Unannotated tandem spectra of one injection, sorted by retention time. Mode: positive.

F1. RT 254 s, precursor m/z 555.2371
large at m/z 105.0035 286.1003 311.0941.
medium at m/z 62.9822 127.9696 187.0176 289.1121.
small at m/z 71.0411 82.0936 87.9772 144.1194 214.1329 237.8407 329.1081 494.1306 523.1920.

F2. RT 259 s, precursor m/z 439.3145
large at m/z 439.3138.
medium at m/z 59.0496.
small at m/z 97.0460 131.0703 369.1165.

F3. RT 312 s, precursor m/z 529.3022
large at m/z 180.1018 404.2186 447.2209.
medium at m/z 334.1404 411.1963 429.2077.
small at m/z 57.9900 264.7052 279.3199.

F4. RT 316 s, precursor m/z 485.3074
large at m/z 162.1131 393.2597 445.2053 485.3109.
medium at m/z 115.0368.
small at m/z 156.9936 188.7930 394.2681 427.1950.

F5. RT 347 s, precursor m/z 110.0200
large at m/z 87.0041.
medium at m/z 77.9990 96.0093.
small at m/z 67.0546 72.9375 88.0043 90.9477.

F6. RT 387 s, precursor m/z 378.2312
large at m/z 337.2048.
medium at m/z 338.2098 355.2170.
small at m/z 319.1957.

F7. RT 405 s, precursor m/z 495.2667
large at m/z 155.0104 431.2239 449.2329.
medium at m/z 98.9841 413.2136 467.2445 472.2484.
small at m/z 101.0446 125.1320 230.2782 406.1167 411.1979 432.2257 450.2389.

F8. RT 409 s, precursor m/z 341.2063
large at m/z 341.2061.
medium at m/z 323.2733.
small at m/z 50.0595 57.0703 71.0857 81.0699 85.1011 95.0856 109.1008 272.9514.

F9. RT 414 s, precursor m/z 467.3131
large at m/z 467.3133.
medium at m/z 126.0217.
small at m/z 80.8936 114.0942 116.8508.

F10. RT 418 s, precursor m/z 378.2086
large at m/z 337.1819 355.1931.
medium at m/z 335.1664 338.1849.
small at m/z 333.1505 336.1722 353.1769.

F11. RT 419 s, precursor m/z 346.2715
large at m/z 346.2735.
small at m/z 128.1530.

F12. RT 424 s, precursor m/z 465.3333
large at m/z 465.3334.
medium at m/z 294.3159 312.3259.
small at m/z 53.8942 64.8882 351.7212 394.6929.

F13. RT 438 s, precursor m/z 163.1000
large at m/z 113.9637 131.9742 163.0980.
medium at m/z 72.9374 90.9478 100.0244.
small at m/z 105.0335 107.0855 112.9662 123.0785 133.9530 136.0867 147.0923.

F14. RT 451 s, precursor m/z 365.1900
large at m/z 301.1458 319.1559.
medium at m/z 279.1048 281.1192 299.1298.
small at m/z 52.9027 52.9157 72.9376 157.9433 283.1347 302.1492 337.1664.

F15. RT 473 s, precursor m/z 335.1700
large at m/z 335.1669.
medium at m/z 331.1357 333.1506.
small at m/z 55.9348 64.0453 72.9374 86.8838 90.9476 90.9783 120.9224 128.9640 129.0162 237.0568 251.8589.

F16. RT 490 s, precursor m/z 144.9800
large at m/z 121.9662.
medium at m/z 62.9295 103.9557.
small at m/z 144.9820.

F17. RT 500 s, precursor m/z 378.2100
large at m/z 335.1668 337.1823 355.1932.
medium at m/z 333.1507 338.1858 356.1964.
small at m/z 336.1713 353.1779.

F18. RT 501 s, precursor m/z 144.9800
large at m/z 121.9662.
medium at m/z 62.9295 103.9556.
small at m/z 144.9820.

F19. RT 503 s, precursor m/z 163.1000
large at m/z 113.9637 163.0977.
medium at m/z 72.9374 131.9744.
small at m/z 90.9479 105.0333 107.0852 122.0709 123.0789 135.0918 136.0861.

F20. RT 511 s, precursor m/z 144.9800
large at m/z 121.9662.
medium at m/z 62.9295 103.9555.
small at m/z 144.9819.

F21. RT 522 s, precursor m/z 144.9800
large at m/z 121.9662.
medium at m/z 62.9295 103.9557.
small at m/z 144.9823.

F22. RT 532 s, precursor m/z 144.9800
large at m/z 121.9662.
medium at m/z 62.9295 103.9555.
small at m/z 144.9823.

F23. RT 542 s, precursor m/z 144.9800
large at m/z 121.9662.
medium at m/z 62.9295 103.9556.
small at m/z 144.9820.

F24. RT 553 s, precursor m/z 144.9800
large at m/z 121.9662.
medium at m/z 62.9295 103.9556.
small at m/z 144.9821.

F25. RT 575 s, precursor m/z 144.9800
large at m/z 121.9662.
medium at m/z 62.9295 103.9556.
small at m/z 120.9649 144.9821.

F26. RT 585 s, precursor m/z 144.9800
large at m/z 121.9662.
medium at m/z 62.9295 103.9557.
small at m/z 144.9823.

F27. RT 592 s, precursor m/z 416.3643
large at m/z 151.0756 416.3660.
medium at m/z 191.1066.
small at m/z 91.9149 110.9484 150.0673 162.8515 247.1456.

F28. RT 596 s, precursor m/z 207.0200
large at m/z 115.9641.
medium at m/z 133.9748 184.0016.
small at m/z 165.9911.

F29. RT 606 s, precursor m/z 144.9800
large at m/z 121.9662.
medium at m/z 62.9295 103.9555.
small at m/z 120.9653 144.9827.

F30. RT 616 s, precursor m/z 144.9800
large at m/z 121.9662.
medium at m/z 62.9295 103.9557.
small at m/z 144.9825.

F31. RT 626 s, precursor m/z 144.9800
large at m/z 121.9662.
medium at m/z 62.9295 103.9556.
small at m/z 144.9824.

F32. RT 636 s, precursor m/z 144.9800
large at m/z 121.9662.
medium at m/z 62.9295 103.9555.
small at m/z 144.9821.

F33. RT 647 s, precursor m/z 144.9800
large at m/z 121.9662.
medium at m/z 62.9295 103.9556.
small at m/z 144.9823.

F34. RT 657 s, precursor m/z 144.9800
large at m/z 121.9662.
medium at m/z 62.9295 103.9554.
small at m/z 144.9824.

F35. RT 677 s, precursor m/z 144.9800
large at m/z 121.9662.
medium at m/z 62.9295 103.9555.
small at m/z 144.9825.

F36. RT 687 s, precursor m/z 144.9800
large at m/z 121.9662.
medium at m/z 62.9295.
small at m/z 103.9555 144.9823.

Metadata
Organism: Rattus norvegicus
MS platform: Q Exactive
Method: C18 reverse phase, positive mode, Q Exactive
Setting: site NY
Material: cecum
Extract: 50% MeOH
Data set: CMI - SEED - Cecum Metabolomics
Tags: rat, cecum, SEED, CMI
MassIVE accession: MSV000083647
